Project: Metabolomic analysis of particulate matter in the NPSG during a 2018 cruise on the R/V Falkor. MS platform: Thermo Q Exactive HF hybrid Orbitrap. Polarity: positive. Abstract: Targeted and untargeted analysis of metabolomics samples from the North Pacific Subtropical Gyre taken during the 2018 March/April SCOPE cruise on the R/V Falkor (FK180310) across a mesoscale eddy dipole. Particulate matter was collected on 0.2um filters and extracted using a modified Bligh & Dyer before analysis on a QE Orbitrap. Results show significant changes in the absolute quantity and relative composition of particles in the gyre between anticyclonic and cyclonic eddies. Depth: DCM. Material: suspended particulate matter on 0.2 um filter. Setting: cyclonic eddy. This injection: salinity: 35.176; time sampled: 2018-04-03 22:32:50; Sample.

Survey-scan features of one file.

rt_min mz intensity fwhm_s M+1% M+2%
13.73 229.107 4.5e4 38 - -
13.74 211.133 2.5e5 399 - -
13.74 194.085 8.5e4 77 - -
13.74 149.096 8.1e4 285 - -
13.74 169.134 7.8e4 177 - -
13.74 226.180 7.1e4 148 - -
13.74 408.223 6.2e4 160 - -
13.74 138.055 6.2e4 10 - -
13.74 209.154 5.6e4 156 - -
13.74 91.030 5.0e4 31 - -
13.74 165.127 4.8e4 6 - -
13.74 175.112 4.5e4 25 - -
13.74 227.212 4.4e4 18 - -
13.74 332.170 4.4e4 26 - -
13.76 121.065 6.5e4 218 - -
13.76 341.196 5.8e4 175 - -
13.76 225.148 5.2e4 54 - -
13.78 473.958 1.1e5 18 - -
13.78 170.089 7.1e4 187 - -
13.79 327.993 8.0e4 42 - -
13.79 286.967 5.3e4 17 - -
13.79 99.092 4.0e4 7 - -
13.81 269.035 1.7e5 165 - -
13.81 98.097 7.9e4 95 - -
13.81 185.154 4.8e4 49 - -
13.81 290.269 4.4e4 7 - -
13.82 284.004 3.4e5 48 27 -
13.82 258.955 1.3e5 44 - -
13.82 95.049 8.2e4 7 - -
13.82 260.988 8.0e4 41 - -
13.82 163.075 6.5e4 281 - -
13.82 159.017 5.8e4 156 - -
13.82 179.143 5.6e4 84 - -
13.82 272.149 4.6e4 36 - -
13.84 115.076 3.0e5 613 - -
13.84 99.044 2.4e5 504 - -
13.84 113.060 2.2e5 341 - -
13.84 276.181 1.1e5 72 - -
13.84 187.097 8.4e4 339 - -
13.84 374.217 4.0e4 6 - -
